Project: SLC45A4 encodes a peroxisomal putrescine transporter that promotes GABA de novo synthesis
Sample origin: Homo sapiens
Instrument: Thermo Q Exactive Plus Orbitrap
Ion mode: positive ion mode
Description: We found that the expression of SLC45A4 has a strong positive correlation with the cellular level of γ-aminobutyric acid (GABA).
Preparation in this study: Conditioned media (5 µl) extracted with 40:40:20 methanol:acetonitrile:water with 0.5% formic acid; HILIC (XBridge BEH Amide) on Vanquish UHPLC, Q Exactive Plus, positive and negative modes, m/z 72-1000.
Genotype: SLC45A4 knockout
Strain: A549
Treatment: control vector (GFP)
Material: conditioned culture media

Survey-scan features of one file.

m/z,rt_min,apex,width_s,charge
167.118,7.52,5.1e4,66,-
226.165,7.52,4.5e4,18,-
213.022,7.52,4.4e4,16,-
379.032,7.52,4.4e4,4,-
203.092,7.52,4.1e4,40,-
349.065,7.52,3.9e4,5,-
146.118,7.53,1.5e5,10,-
315.128,7.53,1.2e5,6,-
527.143,7.53,6.4e4,10,-
505.161,7.53,5.6e4,10,-
126.066,7.53,4.2e4,4,-
208.118,7.53,3.9e4,5,-
178.072,7.53,3.8e4,2,-
131.047,7.53,1.0e5,10,-
378.092,7.53,6.2e4,16,-
181.139,7.54,4.2e4,11,-
129.066,7.54,6.1e4,14,-
82.053,7.54,4.5e4,63,-
322.186,7.54,4.0e4,55,-
187.030,7.54,3.9e4,5,-
196.154,7.54,3.9e4,3,-
322.212,7.54,3.8e4,15,-
225.196,7.54,3.8e4,27,-
102.075,7.55,8.5e4,13,-
246.976,7.55,4.6e4,7,-
350.326,7.55,4.1e4,16,-
680.443,7.55,4.0e4,16,-
154.102,7.56,6.6e4,11,-
202.144,7.56,4.2e4,67,-
207.014,7.56,8.3e4,12,-
335.181,7.56,6.1e4,121,-
117.030,7.56,4.6e4,162,-
268.176,7.56,4.4e4,52,-
155.082,7.56,4.0e4,12,-
264.253,7.56,4.0e4,10,-
360.223,7.56,3.9e4,20,-
207.123,7.56,3.8e4,8,-
401.207,7.57,1.3e5,122,-
130.003,7.57,6.6e4,7,-
188.092,7.57,4.6e4,21,-
198.185,7.57,4.0e4,31,-
200.201,7.57,4.0e4,51,-
235.154,7.57,4.0e4,50,-
192.138,7.57,3.9e4,5,-
402.234,7.58,5.0e4,82,-
138.066,7.58,4.5e4,116,-
240.180,7.58,4.2e4,80,-
273.043,7.58,4.9e4,16,-
126.092,7.58,3.9e4,3,-
394.353,7.58,3.9e4,9,-
139.050,7.59,1.4e5,6,-
276.018,7.59,4.4e4,19,-
147.133,7.59,1.6e5,7,-
310.222,7.60,4.4e4,107,-
628.382,7.60,4.4e4,4,-
209.173,7.60,3.8e4,52,-
350.045,7.60,5.7e4,20,-
564.359,7.60,4.3e4,12,-
288.290,7.61,1.7e5,542,-
380.254,7.61,4.8e4,115,-
330.958,7.61,5.1e4,21,-
393.103,7.63,5.0e4,16,-
222.062,7.63,3.9e4,26,-
393.265,7.63,3.7e4,8,-
222.149,7.65,3.9e4,4,-
275.110,7.65,3.8e4,3,-
157.050,7.66,5.2e4,126,-
217.106,7.67,1.0e5,19,-
139.050,7.69,1.3e5,3,-
150.014,7.70,7.4e4,15,-
415.278,7.71,4.0e4,16,-
225.148,7.72,5.2e4,8,-
225.052,7.75,1.4e5,115,-
200.237,7.76,3.8e4,22,-
205.143,7.76,3.8e4,25,-
207.124,7.79,3.8e4,43,-
88.040,7.80,9.3e4,32,-
160.133,7.80,5.3e4,12,-
217.106,7.81,9.1e4,11,-
217.107,7.81,8.8e4,5,-
185.081,7.83,3.8e4,96,-
168.077,7.84,5.6e4,27,-
276.950,7.85,5.6e4,21,-
116.035,7.87,9.0e4,22,-
280.092,7.99,5.6e4,9,-
269.016,8.02,1.3e5,68,-
264.060,8.06,6.6e4,63,-
232.023,8.06,5.3e4,63,-
182.978,8.07,2.0e5,137,-
182.123,8.07,1.2e5,12,-
217.107,8.07,8.6e4,3,-
402.117,8.07,4.0e4,44,-
165.097,8.07,3.8e4,12,-
176.103,8.08,1.2e5,13,-
198.085,8.08,4.1e4,12,-
204.106,8.10,4.0e4,8,-
233.005,8.10,4.0e4,47,-
227.068,8.11,1.2e5,109,-
159.077,8.12,4.1e4,11,-
119.086,8.13,4.4e4,50,-
249.050,8.15,1.1e5,66,-
247.034,8.18,7.5e4,68,-
208.935,8.18,4.3e4,53,-
203.092,8.18,4.1e4,10,-
242.100,8.19,3.7e4,53,-
274.274,8.20,7.0e4,127,-
338.108,8.20,4.8e4,66,-
194.147,8.21,4.4e4,139,-
197.968,8.22,5.1e4,149,-
273.167,8.23,3.9e4,46,-
214.983,8.25,3.9e4,15,-
672.409,8.29,4.4e4,20,-
584.356,8.31,6.2e4,22,-
241.116,8.31,4.0e4,67,-
228.983,8.35,5.3e4,39,-
323.197,8.35,4.1e4,23,-
177.038,8.36,8.6e4,88,-
606.370,8.36,7.2e4,29,2
226.165,8.36,3.9e4,96,-
584.858,8.36,4.3e4,12,-
564.359,8.36,4.2e4,50,-
217.106,8.37,1.2e5,44,-
205.033,8.37,6.9e4,53,-
322.213,8.40,4.2e4,33,-
562.343,8.40,9.0e4,25,2
540.330,8.40,5.5e4,45,2
297.057,8.42,2.0e5,9,-
319.039,8.42,8.1e4,9,-
650.396,8.42,6.3e4,33,-
481.317,8.42,4.3e4,24,-
138.030,8.42,4.1e4,69,-
168.946,8.42,4.1e4,13,-
496.304,8.43,4.7e4,17,-
185.165,8.43,4.6e4,118,-
131.082,8.43,3.8e4,18,-
628.383,8.44,5.8e4,34,-
275.110,8.47,3.8e4,63,-
309.217,8.53,4.2e4,54,-
108.056,8.53,5.3e4,126,-
240.180,8.53,4.6e4,100,-
163.907,8.53,3.8e4,29,-
119.086,8.54,4.0e4,5,-
317.209,8.55,4.7e4,106,-
280.954,8.56,5.4e4,22,-
127.123,8.56,4.4e4,61,-
115.123,8.56,5.8e4,166,-
175.001,8.57,1.7e5,61,-
180.978,8.58,4.3e4,28,-
222.005,8.59,1.2e5,32,-
176.997,8.59,6.9e4,57,-
139.012,8.59,4.1e4,12,-
186.995,8.59,7.2e4,31,-
94.066,8.59,3.8e4,18,-
262.982,8.60,7.3e4,27,-
184.889,8.60,8.5e4,35,-
205.143,8.60,3.8e4,19,-
131.056,8.62,4.5e4,42,-
144.928,8.63,6.4e4,33,-
182.032,8.65,7.2e4,71,-
163.907,8.66,3.9e4,11,-
584.356,8.66,3.8e4,5,-
146.165,8.70,1.3e5,61,-
217.106,8.70,9.5e4,5,-
96.056,8.70,5.5e4,272,-
460.276,8.70,4.7e4,148,-
173.129,8.73,5.1e4,151,-
309.217,8.73,4.0e4,5,-
119.086,8.74,5.0e4,16,-
120.102,8.74,4.6e4,69,-
155.076,8.74,4.3e4,93,-
182.067,8.74,9.6e4,494,-
100.051,8.74,7.0e4,115,-
209.078,8.74,6.6e4,18,-
339.077,8.74,6.6e4,6,-
220.044,8.74,6.2e4,45,-
267.144,8.74,5.2e4,169,-
386.238,8.74,5.0e4,209,-
446.260,8.74,3.8e4,1,-
253.044,8.75,9.6e4,14,-
252.171,8.75,7.8e4,11,-
373.015,8.75,5.8e4,5,-
224.018,8.75,5.1e4,6,-
252.189,8.75,5.0e4,360,-
158.096,8.75,4.3e4,74,-
318.264,8.75,4.2e4,89,-
206.078,8.75,4.2e4,22,-
183.113,8.75,4.1e4,26,-
404.249,8.75,3.9e4,2,-
193.028,8.75,5.6e4,7,-
116.090,8.75,5.6e4,135,-
155.043,8.75,4.5e4,4,-
89.048,8.75,4.4e4,68,-
460.985,8.75,4.3e4,5,-
264.002,8.75,4.2e4,6,-
268.176,8.75,4.2e4,29,-
205.143,8.75,3.9e4,32,-
153.077,8.76,7.1e4,9,-
143.082,8.76,3.8e4,43,-
110.072,8.77,2.0e5,16,-
178.022,8.77,7.0e4,78,-
